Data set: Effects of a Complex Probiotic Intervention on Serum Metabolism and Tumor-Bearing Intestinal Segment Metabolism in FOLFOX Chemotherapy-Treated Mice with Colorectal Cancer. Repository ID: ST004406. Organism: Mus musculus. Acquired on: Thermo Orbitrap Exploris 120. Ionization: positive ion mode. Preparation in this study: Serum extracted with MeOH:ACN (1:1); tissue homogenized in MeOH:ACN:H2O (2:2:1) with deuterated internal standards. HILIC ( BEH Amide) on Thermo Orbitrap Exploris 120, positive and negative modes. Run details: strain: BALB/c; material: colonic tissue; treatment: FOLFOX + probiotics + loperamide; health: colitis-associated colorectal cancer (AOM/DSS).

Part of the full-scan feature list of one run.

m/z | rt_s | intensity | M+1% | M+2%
813.681 | 48 | 3.2e5 | 45 | -
430.404 | 49 | 4.6e5 | - | -
72.081 | 49 | 2.8e5 | - | -
258.279 | 49 | 2.5e5 | - | -
428.373 | 50 | 1.2e6 | 31 | -
282.119 | 50 | 1.0e6 | 14 | -
110.071 | 50 | 9.9e5 | - | -
232.129 | 50 | 6.0e5 | - | -
448.342 | 50 | 5.1e5 | 33 | -
398.290 | 50 | 3.6e5 | - | -
214.118 | 50 | 3.4e5 | - | -
242.284 | 50 | 2.5e6 | 16 | -
444.331 | 50 | 4.4e5 | - | -
246.069 | 50 | 3.3e5 | - | -
746.512 | 50 | 2.5e5 | - | -
846.540 | 50 | 2.3e5 | 51 | -
200.237 | 51 | 1.9e6 | 15 | -
189.066 | 51 | 1.0e6 | - | -
416.300 | 51 | 9.9e5 | 26 | -
167.081 | 51 | 4.7e5 | - | -
731.607 | 51 | 4.4e5 | - | -
388.269 | 51 | 3.8e5 | - | -
460.269 | 51 | 3.4e5 | - | -
729.594 | 51 | 3.3e5 | - | -
171.055 | 51 | 3.3e5 | - | -
281.095 | 51 | 2.7e5 | - | -
174.123 | 51 | 2.6e5 | - | -
802.595 | 51 | 2.6e5 | 49 | -
414.285 | 51 | 2.5e5 | - | -
299.089 | 51 | 2.5e5 | - | -
870.656 | 51 | 2.4e5 | - | -
811.663 | 51 | 2.3e5 | - | -
181.028 | 51 | 1.2e6 | - | -
149.071 | 51 | 7.0e5 | - | -
191.081 | 51 | 4.4e5 | - | -
218.092 | 51 | 4.0e5 | - | -
868.643 | 51 | 4.0e5 | 57 | -
248.124 | 51 | 3.6e5 | - | -
440.300 | 51 | 3.4e5 | - | -
104.992 | 51 | 3.0e5 | - | -
146.060 | 51 | 2.8e5 | - | -
122.071 | 51 | 2.6e5 | - | -
333.069 | 51 | 2.2e5 | - | -
88.112 | 52 | 2.2e6 | - | -
346.331 | 52 | 1.3e6 | 24 | -
221.092 | 52 | 4.6e5 | - | -
426.357 | 52 | 4.1e5 | - | -
701.561 | 52 | 4.1e5 | - | -
118.086 | 52 | 3.5e5 | - | -
129.102 | 52 | 2.3e5 | - | -
806.514 | 52 | 2.2e5 | - | -
286.310 | 53 | 1.3e6 | 18 | -
235.119 | 53 | 8.6e5 | 12 | -
180.087 | 53 | 8.5e5 | - | -
303.166 | 53 | 6.3e5 | - | -
132.102 | 53 | 6.2e5 | - | -
129.066 | 53 | 4.8e5 | - | -
513.318 | 53 | 3.2e5 | - | -
317.182 | 53 | 2.4e5 | - | -
660.512 | 53 | 2.3e5 | - | -
326.088 | 53 | 1.6e6 | 13 | -
258.144 | 53 | 6.8e5 | - | -
260.160 | 53 | 5.0e5 | - | -
341.122 | 53 | 2.7e5 | - | -
104.070 | 53 | 2.3e5 | - | -
207.076 | 53 | 2.2e5 | - | -
302.305 | 54 | 2.5e6 | 19 | -
140.002 | 54 | 1.0e6 | - | -
400.306 | 54 | 5.7e5 | 32 | -
214.253 | 54 | 4.6e5 | - | -
183.061 | 54 | 4.4e5 | - | -
284.295 | 54 | 4.3e5 | - | -
842.629 | 54 | 3.8e5 | 60 | -
97.040 | 54 | 3.8e5 | - | -
226.159 | 54 | 3.1e5 | - | -
319.227 | 54 | 2.9e5 | - | -
518.324 | 54 | 2.6e5 | - | -
377.230 | 54 | 2.5e5 | - | -
233.092 | 54 | 2.4e5 | - | -
154.097 | 55 | 1.2e6 | - | -
262.139 | 55 | 8.6e5 | - | -
300.289 | 55 | 6.9e5 | - | -
175.086 | 55 | 5.8e5 | - | -
215.102 | 55 | 5.7e5 | - | -
340.130 | 55 | 4.0e5 | - | -
313.273 | 55 | 3.9e5 | - | -
282.279 | 55 | 3.7e5 | - | -
272.294 | 55 | 3.1e5 | - | -
530.345 | 55 | 3.1e5 | - | -
482.404 | 55 | 2.3e5 | - | -
200.103 | 55 | 2.9e6 | 10 | -
201.087 | 55 | 2.0e6 | 9 | -
335.221 | 55 | 9.9e5 | 26 | -
317.211 | 55 | 8.4e5 | 22 | -
371.229 | 55 | 7.2e5 | - | -
356.104 | 55 | 5.2e5 | - | -
240.095 | 55 | 4.3e5 | - | -
88.076 | 55 | 3.9e5 | - | -
256.069 | 55 | 3.4e5 | - | -
126.102 | 55 | 3.2e5 | - | -
325.103 | 55 | 2.9e5 | - | -
313.154 | 55 | 2.8e5 | - | -
702.398 | 55 | 2.6e5 | - | -
341.073 | 55 | 2.5e5 | - | -
485.287 | 56 | 2.7e6 | 26 | 4
467.277 | 56 | 1.5e6 | 24 | -
137.046 | 56 | 1.4e6 | - | -
288.155 | 56 | 1.3e6 | 14 | -
273.090 | 56 | 5.0e5 | 29 | -
316.284 | 56 | 4.8e5 | - | -
167.048 | 56 | 3.0e5 | - | -
278.134 | 56 | 2.9e5 | - | -
239.186 | 56 | 2.6e5 | - | -
170.092 | 57 | 1.4e6 | 8 | -
507.269 | 57 | 8.4e5 | 27 | -
523.243 | 57 | 6.2e5 | 28 | -
407.240 | 57 | 1.6e6 | 23 | -
423.214 | 57 | 9.3e5 | 28 | -
125.071 | 57 | 5.0e5 | - | -
449.266 | 57 | 4.0e5 | - | -
70.029 | 58 | 1.7e6 | - | -
248.124 | 58 | 1.5e6 | - | -
286.080 | 58 | 6.9e5 | - | -
432.420 | 58 | 5.4e5 | 39 | -
219.170 | 58 | 4.7e5 | - | -
270.106 | 58 | 4.7e5 | - | -
393.225 | 58 | 4.1e5 | 36 | -
446.399 | 58 | 3.3e5 | - | -
562.350 | 58 | 2.6e5 | - | -
113.046 | 58 | 2.5e5 | - | -
230.113 | 58 | 2.5e5 | - | -
186.221 | 59 | 2.7e6 | 12 | -
165.051 | 59 | 2.0e6 | - | -
283.103 | 59 | 1.6e6 | 10 | -
321.059 | 59 | 9.5e5 | 11 | -
305.085 | 59 | 5.8e5 | - | -
140.118 | 59 | 5.8e5 | - | -
158.165 | 59 | 5.4e5 | - | -
122.081 | 59 | 5.3e5 | - | -
86.060 | 59 | 5.2e5 | - | -
199.001 | 59 | 5.1e5 | - | -
199.999 | 59 | 4.0e5 | - | -
409.199 | 59 | 3.6e5 | - | -
81.045 | 59 | 3.3e5 | - | -
175.050 | 59 | 2.5e5 | - | -
184.003 | 59 | 2.4e5 | - | -
272.160 | 59 | 1.1e6 | 14 | -
74.060 | 59 | 1.0e6 | - | -
119.081 | 59 | 8.8e5 | - | -
169.061 | 59 | 3.4e5 | - | -
174.066 | 59 | 2.5e5 | - | -
83.060 | 60 | 2.1e6 | - | -
244.129 | 60 | 1.6e6 | 10 | -
188.201 | 60 | 1.1e6 | 13 | -
88.050 | 60 | 3.2e5 | - | -
142.035 | 60 | 3.2e5 | - | -
107.967 | 60 | 2.2e5 | - | -
150.112 | 61 | 2.4e6 | 8 | -
334.155 | 61 | 6.5e5 | 24 | -
86.096 | 61 | 2.8e5 | - | -
307.075 | 61 | 8.1e5 | 19 | -
400.342 | 61 | 4.9e5 | 26 | -
124.024 | 61 | 3.1e5 | - | -
247.119 | 61 | 3.0e5 | - | -
202.216 | 61 | 3.0e5 | - | -
350.171 | 61 | 2.7e5 | - | -
232.129 | 62 | 1.3e6 | - | -
254.111 | 62 | 3.0e5 | - | -
87.055 | 63 | 6.6e5 | - | -
184.064 | 63 | 5.2e5 | - | -
270.085 | 63 | 3.8e5 | - | -
350.211 | 63 | 2.3e5 | - | -
262.140 | 63 | 6.2e5 | - | -
139.050 | 63 | 5.5e5 | - | -
177.066 | 63 | 5.2e5 | - | -
375.130 | 63 | 5.0e5 | 23 | -
96.922 | 63 | 3.3e5 | - | -
305.153 | 63 | 2.5e5 | - | -
112.896 | 63 | 2.2e5 | - | -
162.066 | 64 | 5.4e5 | - | -
331.205 | 64 | 4.4e5 | - | -
239.102 | 64 | 3.6e5 | - | -
300.253 | 65 | 2.7e5 | - | -
156.984 | 65 | 2.3e5 | - | -
79.230 | 65 | 5.1e5 | - | -
260.053 | 65 | 4.7e5 | - | -
79.008 | 65 | 4.2e5 | - | -
718.022 | 65 | 3.6e5 | - | -
716.024 | 65 | 3.4e5 | - | -
326.215 | 65 | 3.2e5 | - | -
720.019 | 65 | 3.1e5 | - | -
745.093 | 65 | 3.1e5 | - | -
737.104 | 65 | 2.9e5 | - | -
733.996 | 66 | 8.1e5 | - | -
731.999 | 66 | 6.9e5 | - | -
741.098 | 66 | 6.7e5 | - | -
735.993 | 66 | 6.5e5 | - | -
186.076 | 66 | 6.5e5 | - | -
244.079 | 66 | 6.1e5 | - | -
739.101 | 66 | 5.7e5 | - | -
